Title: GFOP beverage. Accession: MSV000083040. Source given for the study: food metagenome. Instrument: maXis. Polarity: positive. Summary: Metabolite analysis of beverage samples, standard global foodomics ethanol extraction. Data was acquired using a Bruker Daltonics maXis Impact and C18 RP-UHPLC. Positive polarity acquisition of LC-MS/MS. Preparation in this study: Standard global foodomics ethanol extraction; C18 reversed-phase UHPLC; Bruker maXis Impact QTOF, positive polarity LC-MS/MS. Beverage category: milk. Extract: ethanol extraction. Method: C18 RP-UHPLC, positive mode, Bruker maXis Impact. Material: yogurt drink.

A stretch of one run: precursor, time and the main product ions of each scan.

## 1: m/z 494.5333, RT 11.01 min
STRONG (>40%): 494.5309
WEAK (<10%): 270.2857; 242.2449; 336.8045; 426.7975; 381.8031; 256.2624; 318.7923; 334.8071; 365.1038; 298.8249

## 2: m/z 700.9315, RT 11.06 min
STRONG (>40%): 365.1056
MEDIUM (10-40%): 366.1095; 203.0520
WEAK (<10%): 185.0418; 698.4529

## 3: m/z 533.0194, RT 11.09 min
STRONG (>40%): 365.1053
MEDIUM (10-40%): 203.0522; 366.1080; 185.0424
WEAK (<10%): 426.7940; 381.8047; 367.1102; 336.8002; 531.3809; 204.0535; 203.0094

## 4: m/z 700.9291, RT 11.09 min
STRONG (>40%): 365.1052
MEDIUM (10-40%): 366.1082; 203.0504
WEAK (<10%): 185.0430; 698.4556

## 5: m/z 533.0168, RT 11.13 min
STRONG (>40%): 365.1049
MEDIUM (10-40%): 203.0523; 366.1077
WEAK (<10%): 185.0406; 531.4811; 381.8000; 365.0475; 204.0558; 531.3950

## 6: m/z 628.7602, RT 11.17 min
STRONG (>40%): 628.7607; 365.1061
MEDIUM (10-40%): 203.0530; 563.3720
WEAK (<10%): 585.5344; 190.9018; 625.4005

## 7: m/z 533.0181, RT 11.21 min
STRONG (>40%): 365.1061
MEDIUM (10-40%): 203.0516; 366.1076; 185.0422
WEAK (<10%): 531.4889; 186.0445

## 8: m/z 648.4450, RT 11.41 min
STRONG (>40%): 337.1042; 648.4402; 365.1043
MEDIUM (10-40%): 338.1086
WEAK (<10%): 366.1107; 203.0546; 621.4182

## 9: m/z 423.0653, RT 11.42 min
STRONG (>40%): 365.1054; 203.0520
MEDIUM (10-40%): 185.0412; 366.1098; 200.2009
WEAK (<10%): 421.2480; 204.0581; 135.0011

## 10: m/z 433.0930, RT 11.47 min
STRONG (>40%): 365.1055
MEDIUM (10-40%): 203.0524; 185.0433; 366.1068

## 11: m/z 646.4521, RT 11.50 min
STRONG (>40%): 365.1054; 337.1032
MEDIUM (10-40%): 185.0407; 366.1054; 203.0450; 632.4291
WEAK (<10%): 452.2866; 157.1057; 88.0481; 409.2841

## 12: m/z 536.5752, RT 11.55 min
STRONG (>40%): 536.5757
MEDIUM (10-40%): 365.1068; 203.0523; 366.1097
WEAK (<10%): 185.0422; 282.2804; 284.3010; 426.7957; 381.8043; 367.1152; 489.8138; 135.0037; 132.9865; 408.7897; 204.0538; 336.8067; 254.2874

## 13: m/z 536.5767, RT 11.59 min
STRONG (>40%): 536.5773
MEDIUM (10-40%): 365.1061
WEAK (<10%): 203.0523; 366.1076; 284.2955; 367.1093; 135.0013; 381.8016; 185.0412; 132.9893; 282.3165; 204.0597; 282.2820; 336.8001; 186.0445; 533.3345; 285.2963

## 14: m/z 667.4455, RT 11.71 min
STRONG (>40%): 667.4484
MEDIUM (10-40%): 365.1059
WEAK (<10%): 203.0518; 651.7670; 533.3284; 496.8364; 366.1058; 475.2896; 510.3270; 651.4005; 423.2614; 134.9989; 337.1011; 185.0376; 417.2404; 652.4401; 311.2946; 351.2167; 664.4459; 665.5347; 536.5834; 380.2378; 563.3911

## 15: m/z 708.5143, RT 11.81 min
STRONG (>40%): 607.3917; 663.4532; 551.3295; 495.2658; 365.1060; 664.4553
MEDIUM (10-40%): 608.3969; 552.3347; 496.2705; 439.2014
WEAK (<10%): 665.4568; 553.3348; 366.1099; 609.4002; 203.0544; 552.2684; 663.3218; 497.2745; 607.2802; 706.4612; 551.2276

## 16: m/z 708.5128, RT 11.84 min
STRONG (>40%): 607.3908; 663.4532; 551.3275; 495.2660; 365.1069; 664.4587
MEDIUM (10-40%): 608.3958; 552.3315; 496.2728; 439.2046; 609.3941
WEAK (<10%): 665.4590; 366.1110; 203.0512; 553.3340; 497.2745; 440.2065; 551.2456; 495.1971; 367.1138; 185.0397; 705.4668; 687.4784; 706.4796

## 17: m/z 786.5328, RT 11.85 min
STRONG (>40%): 124.0859
MEDIUM (10-40%): 125.0829; 365.1087; 123.0903; 663.4571
WEAK (<10%): 664.4607; 551.3320

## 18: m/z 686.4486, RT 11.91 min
STRONG (>40%): 686.4483
MEDIUM (10-40%): 365.1074
WEAK (<10%): 683.4431; 671.1223; 475.2872; 417.2428; 671.4572; 176.0641; 670.7766; 533.3256; 337.1020; 475.2598; 668.4672; 394.7421; 649.4158

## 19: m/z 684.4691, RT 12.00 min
STRONG (>40%): 365.1043
MEDIUM (10-40%): 670.7894; 671.1172; 452.2940; 366.1081; 380.2461; 615.4996; 539.3406; 533.3365

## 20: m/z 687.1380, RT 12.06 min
STRONG (>40%): 687.1347; 685.4343
MEDIUM (10-40%): 365.1106
WEAK (<10%): 467.3029; 496.3307; 351.7127

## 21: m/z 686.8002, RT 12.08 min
STRONG (>40%): 686.7996
MEDIUM (10-40%): 365.1081
WEAK (<10%): 496.3405; 438.2879

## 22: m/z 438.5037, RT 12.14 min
STRONG (>40%): 438.5018
MEDIUM (10-40%): 135.0010
WEAK (<10%): 132.9863

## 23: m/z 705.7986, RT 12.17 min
STRONG (>40%): 365.1048; 705.7985
MEDIUM (10-40%): 203.0514; 366.1135
WEAK (<10%): 185.0415; 703.5516; 649.4102; 690.7986; 367.1107; 135.0033; 481.2980; 365.0356; 690.1245; 226.9498; 387.0927; 394.2515; 551.3320

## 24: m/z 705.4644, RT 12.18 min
STRONG (>40%): 365.1057; 705.4666
MEDIUM (10-40%): 366.1096
WEAK (<10%): 185.0423; 203.0522; 690.7889; 690.1324; 394.2449; 703.5439; 533.3350; 423.2647; 481.3047; 649.4246; 337.1018; 475.2868; 690.4620; 691.1387; 367.1065

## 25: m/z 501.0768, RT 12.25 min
STRONG (>40%): 365.1053
MEDIUM (10-40%): 203.0521; 366.1078; 185.0435
WEAK (<10%): 204.0533; 135.0025

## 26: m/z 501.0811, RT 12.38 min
STRONG (>40%): 365.1060; 203.0522
MEDIUM (10-40%): 185.0427; 366.1057
WEAK (<10%): 135.0015; 162.0484

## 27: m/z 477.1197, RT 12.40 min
STRONG (>40%): 365.1053; 203.0530
MEDIUM (10-40%): 185.0420; 366.1140; 135.0004
WEAK (<10%): 475.3304; 367.1165

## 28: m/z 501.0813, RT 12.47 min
STRONG (>40%): 365.1052
MEDIUM (10-40%): 203.0511; 366.1077; 185.0438
WEAK (<10%): 367.1055; 135.0014; 160.0327; 204.0562; 457.2712; 158.9649

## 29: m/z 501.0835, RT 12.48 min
STRONG (>40%): 365.1063
MEDIUM (10-40%): 203.0519; 366.1107; 185.0407
WEAK (<10%): 132.9886; 134.9994

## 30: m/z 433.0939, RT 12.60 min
STRONG (>40%): 365.1056; 203.0529
MEDIUM (10-40%): 366.1091; 185.0442
WEAK (<10%): 186.0471; 135.0019
